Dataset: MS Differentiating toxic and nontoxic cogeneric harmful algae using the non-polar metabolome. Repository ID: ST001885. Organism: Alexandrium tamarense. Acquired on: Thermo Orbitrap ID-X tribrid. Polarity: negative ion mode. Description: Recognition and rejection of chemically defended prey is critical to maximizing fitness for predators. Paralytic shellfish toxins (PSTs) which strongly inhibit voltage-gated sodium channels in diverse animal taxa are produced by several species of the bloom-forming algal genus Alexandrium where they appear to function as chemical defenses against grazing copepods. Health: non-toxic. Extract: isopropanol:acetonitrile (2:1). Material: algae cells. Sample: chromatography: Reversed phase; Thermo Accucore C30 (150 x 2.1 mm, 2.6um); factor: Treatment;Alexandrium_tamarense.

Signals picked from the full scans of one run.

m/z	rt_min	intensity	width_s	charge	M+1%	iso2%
236.996	8.75	8.6e4	85	-	-	-
403.001	8.75	8.6e4	107	-	-	-
358.994	8.76	1.4e5	135	-	-	-
733.029	8.76	8.1e4	106	-	-	-
415.001	8.76	8.7e4	113	-	-	-
351.008	8.76	8.0e4	7	-	-	-
520.911	8.79	4.1e5	21	-	-	-
444.891	8.81	8.0e4	40	-	-	-
588.897	8.82	3.2e5	19	-	-	-
656.885	8.82	1.7e5	11	-	-	-
578.868	8.82	1.5e5	18	-	-	-
646.856	8.82	1.3e5	9	-	-	-
724.872	8.83	1.2e5	10	-	-	-
442.894	8.85	2.2e5	22	-	-	-
583.038	8.85	1.2e5	146	-	-	-
238.932	8.85	1.1e5	27	-	-	-
218.989	8.85	9.8e4	137	-	-	-
693.036	8.90	8.4e4	46	-	-	-
316.948	8.91	5.2e5	63	-	-	-
268.986	8.91	1.1e5	172	-	-	-
384.935	8.94	4.7e5	62	1	8	-
374.906	8.95	1.7e5	51	-	-	-
487.020	8.96	1.5e5	158	-	-	-
320.998	8.97	8.7e4	99	-	-	-
578.868	9.01	1.9e5	22	-	-	-
262.995	9.01	8.1e4	8	-	-	-
510.882	9.02	2.1e5	26	-	-	-
505.011	9.02	1.3e5	138	-	-	-
647.051	9.02	9.4e4	4	-	-	-
782.831	9.02	9.1e4	16	-	-	-
588.897	9.02	3.3e5	23	-	-	-
656.885	9.02	2.5e5	19	-	-	-
724.872	9.02	1.5e5	18	-	-	-
587.013	9.03	1.0e5	69	-	-	-
714.844	9.09	1.1e5	19	-	-	-
646.856	9.11	1.3e5	21	-	-	-
351.008	9.11	8.0e4	8	-	-	-
501.036	9.12	1.0e5	125	-	-	-
326.988	9.12	8.9e4	130	-	-	-
1062.558	9.15	1.3e5	6	1	74	-
238.995	9.15	8.6e4	27	-	-	-
391.001	9.16	1.6e5	142	-	-	-
465.018	9.16	9.6e4	105	-	-	-
401.005	9.16	9.3e4	40	-	-	-
351.008	9.17	8.1e4	9	-	-	-
485.005	9.17	8.0e4	104	-	-	-
368.999	9.18	8.8e4	8	-	-	-
423.007	9.21	1.6e5	134	-	-	-
283.001	9.21	1.1e5	90	-	-	-
376.985	9.21	9.6e4	17	-	-	-
397.010	9.21	9.0e4	71	-	-	-
368.999	9.27	1.0e5	5	-	-	-
306.919	9.28	1.6e5	20	-	-	-
385.010	9.28	8.9e4	48	-	-	-
318.982	9.28	9.2e4	95	-	-	-
697.048	9.30	8.6e4	86	-	-	-
351.008	9.30	8.1e4	6	-	-	-
401.005	9.33	9.8e4	17	-	-	-
405.017	9.34	1.7e5	152	-	-	-
447.008	9.34	8.7e4	58	-	-	-
368.999	9.37	9.8e4	26	-	-	-
651.026	9.38	8.6e4	139	-	-	-
501.000	9.40	8.6e4	36	-	-	-
683.032	9.40	8.2e4	46	-	-	-
449.023	9.42	8.8e4	129	-	-	-
743.034	9.42	8.2e4	31	-	-	-
473.005	9.44	1.2e5	156	-	-	-
611.033	9.44	8.5e4	98	-	-	-
563.032	9.45	8.6e4	26	-	-	-
483.009	9.46	1.0e5	63	-	-	-
341.004	9.47	1.8e5	147	-	-	-
467.014	9.47	1.2e5	101	-	-	-
633.036	9.47	1.1e5	105	-	-	-
565.011	9.47	1.0e5	15	-	-	-
431.012	9.47	9.0e4	28	-	-	-
561.016	9.47	8.1e4	19	-	-	-
455.014	9.48	1.5e5	139	-	-	-
661.068	9.48	8.7e4	25	-	-	-
551.037	9.50	1.2e5	18	-	-	-
351.008	9.50	8.1e4	11	-	-	-
464.998	9.55	8.6e4	28	-	-	-
593.082	9.58	1.6e5	43	-	-	-
533.043	9.58	8.9e4	136	-	-	-
629.024	9.58	8.5e4	73	-	-	-
300.992	9.61	1.4e5	108	-	-	-
348.992	9.62	7.9e4	65	-	-	-
561.036	9.63	8.8e4	43	-	-	-
401.005	9.65	8.3e4	10	-	-	-
711.027	9.65	8.0e4	45	-	-	-
497.025	9.67	9.2e4	11	-	-	-
383.014	9.70	8.8e4	7	-	-	-
1366.979	9.77	8.7e4	5	-	-	-
401.005	9.82	8.0e4	17	-	-	-
597.079	10.20	8.8e4	23	-	-	-
609.098	10.52	9.7e4	87	-	-	-
432.865	10.52	8.5e4	70	-	-	-
374.906	10.53	2.2e5	104	-	-	-
636.827	10.67	1.4e5	99	-	-	-
643.059	10.80	9.8e4	74	-	-	-
842.787	10.85	8.8e4	37	-	-	-
376.903	10.88	8.6e4	16	-	-	-
580.865	10.90	1.4e5	95	-	-	-
306.919	10.91	1.8e5	105	-	-	-
316.948	10.93	4.8e5	67	-	-	-
704.815	11.01	1.5e5	95	-	-	-
638.824	11.01	1.2e5	69	-	-	-
578.868	11.06	3.7e5	97	-	-	-
631.040	11.12	1.0e5	41	-	-	-
625.110	11.14	9.2e4	64	-	-	-
611.095	11.17	8.9e4	37	-	-	-
772.802	11.18	1.4e5	87	-	-	-
716.841	11.20	1.2e5	78	-	-	-
623.113	11.21	1.2e5	68	-	-	-
173.435	11.27	8.5e4	26	-	-	-
444.891	11.28	1.1e5	94	-	-	-
568.839	11.31	1.3e5	107	-	-	-
442.894	11.37	3.0e5	107	-	-	-
193.087	11.38	8.0e4	13	-	-	-
840.790	11.40	1.3e5	39	-	-	-
680.850	11.41	8.3e4	6	-	-	-
659.071	11.43	1.0e5	97	-	-	-
646.856	11.45	4.1e5	91	-	-	-
714.844	11.47	3.5e5	93	-	-	-
706.812	11.48	9.6e4	91	-	-	-
512.879	11.50	1.3e5	97	-	-	-
648.853	11.50	1.3e5	82	-	-	-
581.526	11.50	9.6e4	36	-	-	-
657.074	11.50	9.1e4	52	-	-	-
645.056	11.51	1.1e5	41	-	-	-
570.836	11.51	1.1e5	53	-	-	-
774.799	11.52	1.0e5	43	-	-	-
238.932	11.58	1.3e5	104	-	-	-
908.778	11.61	9.8e4	49	-	-	-
510.882	11.62	4.1e5	102	-	-	-
500.853	11.62	1.3e5	9	-	-	-
850.819	11.65	2.6e5	82	-	-	-
782.831	11.68	3.3e5	78	-	-	-
918.806	11.68	2.0e5	47	1	24	-
784.828	11.68	9.9e4	82	-	-	-
986.794	11.69	1.4e5	25	-	-	-
1054.781	11.69	1.0e5	7	-	-	-
991.808	11.70	9.4e4	7	-	-	-
725.876	11.71	1.7e5	7	-	-	-
719.858	11.71	1.1e5	8	-	-	-
685.864	11.71	1.0e5	6	-	-	-
855.833	11.71	8.5e4	8	-	-	-
200.998	11.71	8.2e4	8	-	-	-
861.851	11.72	1.6e5	7	1	33	-
753.852	11.72	1.0e5	8	-	-	-
787.846	11.72	9.4e4	6	-	-	-
1025.803	11.72	8.6e4	6	-	-	-
811.464	11.73	3.7e5	2	-	-	-
983.540	11.73	3.5e5	3	-	-	-
813.480	11.73	2.7e5	2	-	-	-
355.019	11.73	2.2e5	4	-	-	-
341.004	11.73	2.0e5	9	-	-	-
953.529	11.73	1.9e5	3	-	-	-
391.001	11.73	1.8e5	7	-	-	-
437.023	11.73	1.7e5	7	-	-	-
469.030	11.73	1.7e5	5	-	-	-
487.020	11.73	1.6e5	7	-	-	-
455.014	11.73	1.6e5	8	-	-	-
323.013	11.73	1.6e5	6	-	-	-
308.998	11.73	1.4e5	11	-	-	-
519.027	11.73	1.4e5	6	-	-	-
551.034	11.73	1.4e5	5	-	-	-
250.995	11.73	1.4e5	7	-	-	-
583.038	11.73	1.3e5	3	-	-	-
501.036	11.73	1.3e5	4	-	-	-
537.018	11.73	1.2e5	5	-	-	-
483.009	11.73	1.2e5	4	-	-	-
387.026	11.73	1.2e5	6	-	-	-
473.005	11.73	1.2e5	7	-	-	-
451.039	11.73	1.2e5	8	-	-	-
601.029	11.73	1.2e5	4	-	-	-
204.989	11.73	1.2e5	9	-	-	-
465.018	11.73	1.2e5	6	-	-	-
351.008	11.73	1.2e5	7	-	-	-
515.016	11.73	1.2e5	7	-	-	-
368.999	11.73	1.1e5	8	-	-	-
579.027	11.73	1.1e5	6	-	-	-
226.995	11.73	1.1e5	11	-	-	-
555.007	11.73	1.1e5	5	-	-	-
350.988	11.73	1.0e5	14	-	-	-
451.002	11.73	1.0e5	6	-	-	-
619.020	11.73	1.0e5	6	-	-	-
497.025	11.73	1.0e5	4	-	-	-
401.005	11.73	1.0e5	9	-	-	-
533.043	11.73	1.0e5	7	-	-	-
353.004	11.73	9.9e4	8	-	-	-
326.988	11.73	9.8e4	6	-	-	-
587.013	11.73	9.8e4	5	-	-	-
254.987	11.73	9.7e4	6	-	-	-
611.033	11.73	9.6e4	4	-	-	-
665.042	11.73	9.5e4	7	-	-	-
615.045	11.73	9.5e4	4	-	-	-
523.002	11.73	9.4e4	6	-	-	-
547.022	11.73	9.4e4	8	-	-	-
651.026	11.73	9.3e4	7	-	-	-
647.014	11.73	9.3e4	2	-	-	-
